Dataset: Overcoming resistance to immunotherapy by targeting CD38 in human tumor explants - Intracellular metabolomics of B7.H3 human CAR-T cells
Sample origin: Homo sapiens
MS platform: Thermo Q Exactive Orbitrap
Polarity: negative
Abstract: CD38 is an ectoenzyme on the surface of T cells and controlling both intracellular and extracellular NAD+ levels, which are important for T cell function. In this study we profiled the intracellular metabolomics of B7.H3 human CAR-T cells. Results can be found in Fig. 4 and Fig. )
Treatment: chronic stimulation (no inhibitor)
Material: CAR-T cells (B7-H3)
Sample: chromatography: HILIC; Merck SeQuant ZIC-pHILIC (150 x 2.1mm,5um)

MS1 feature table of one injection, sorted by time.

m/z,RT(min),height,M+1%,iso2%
268.938,17.64,9.3e5,-,-
793.245,17.64,8.9e5,-,-
228.916,17.64,8.6e5,-,-
97.524,17.64,6.4e5,-,-
473.845,17.64,5.6e5,-,-
485.853,17.64,5.6e5,-,-
743.258,17.64,4.4e5,-,-
89.194,17.64,3.4e5,-,-
420.863,17.66,2.0e6,-,-
389.876,17.66,1.8e6,-,-
82.087,17.66,1.4e6,-,-
590.813,17.66,1.3e6,-,-
920.201,17.66,5.3e5,-,-
87.713,17.66,4.5e5,-,-
85.270,17.66,3.8e5,-,-
917.700,17.68,2.0e6,-,-
719.430,17.68,1.8e6,-,-
966.348,17.68,1.8e6,-,-
73.978,17.68,1.6e6,-,-
527.328,17.68,1.5e6,-,-
314.918,17.68,1.2e6,-,-
449.860,17.68,1.1e6,-,-
347.863,17.68,1.0e6,-,-
434.855,17.70,1.9e6,-,-
103.413,17.70,1.4e6,-,-
190.943,17.70,1.4e6,-,-
103.411,17.70,1.2e6,-,-
922.045,17.70,1.2e6,-,-
818.068,17.70,1.0e6,-,-
879.214,17.70,5.8e5,-,-
189.942,17.72,1.9e6,-,-
697.441,17.72,1.4e6,-,-
634.297,17.72,8.2e5,-,-
100.219,17.72,6.8e5,-,-
923.363,17.74,1.6e6,-,-
880.715,17.74,1.5e6,-,-
643.797,17.74,1.4e6,-,-
830.738,17.74,1.3e6,-,-
904.201,17.74,1.3e6,-,-
708.273,17.74,8.6e5,-,-
894.054,17.74,7.3e5,-,-
739.429,17.74,6.8e5,-,-
932.194,17.74,4.2e5,-,-
334.875,17.75,1.9e6,-,-
315.401,17.75,1.4e6,-,-
315.901,17.75,1.4e6,-,-
810.073,17.75,1.2e6,-,-
468.855,17.75,9.9e5,-,-
833.744,17.75,8.8e5,-,-
489.852,17.75,7.5e5,-,-
163.015,17.75,5.8e5,-,-
939.704,17.75,5.7e5,-,-
79.920,17.75,3.1e5,-,-
228.922,17.77,1.9e6,-,-
780.754,17.77,1.4e6,-,-
454.851,17.77,1.3e6,-,-
82.975,17.77,1.1e6,-,-
416.898,17.77,7.5e5,-,-
888.378,17.77,6.1e5,-,-
186.972,17.79,9.6e5,-,-
167.960,17.81,9.7e5,-,-
803.745,17.81,6.5e5,-,-
498.818,17.81,5.0e5,-,-
219.175,17.81,4.8e5,-,-
142.982,17.81,4.4e5,-,-
162.904,17.81,4.1e5,-,-
211.952,17.83,4.9e5,-,-
334.912,17.85,1.6e6,-,-
334.922,17.85,6.9e5,-,-
185.975,17.85,5.0e5,-,-
100.982,17.85,4.9e5,-,-
360.892,17.85,4.5e5,-,-
162.952,17.87,2.0e6,-,-
228.941,17.87,1.7e6,-,-
124.001,17.89,1.9e6,-,-
162.969,17.91,1.2e6,-,-
885.696,17.91,1.1e6,-,-
237.932,17.91,9.0e5,-,-
958.677,17.91,6.6e5,-,-
294.889,17.91,6.1e5,-,-
262.918,17.91,6.0e5,-,-
795.064,17.91,4.2e5,-,-
779.732,17.93,1.7e6,-,-
905.692,17.93,1.3e6,33,-
461.836,17.93,1.2e6,-,-
688.765,17.93,8.8e5,-,-
621.286,17.93,7.5e5,80,-
727.250,17.93,5.6e5,-,-
228.839,17.93,3.1e5,-,-
724.087,17.95,9.7e5,-,-
534.814,17.95,7.9e5,-,-
409.854,17.95,7.9e5,-,-
674.269,17.95,7.3e5,82,-
668.763,17.95,7.3e5,-,-
702.097,17.95,6.9e5,-,-
715.757,17.95,4.6e5,-,-
643.797,17.95,4.3e5,-,-
641.282,17.95,4.3e5,-,-
914.025,17.95,4.2e5,-,-
746.745,17.96,1.9e6,-,-
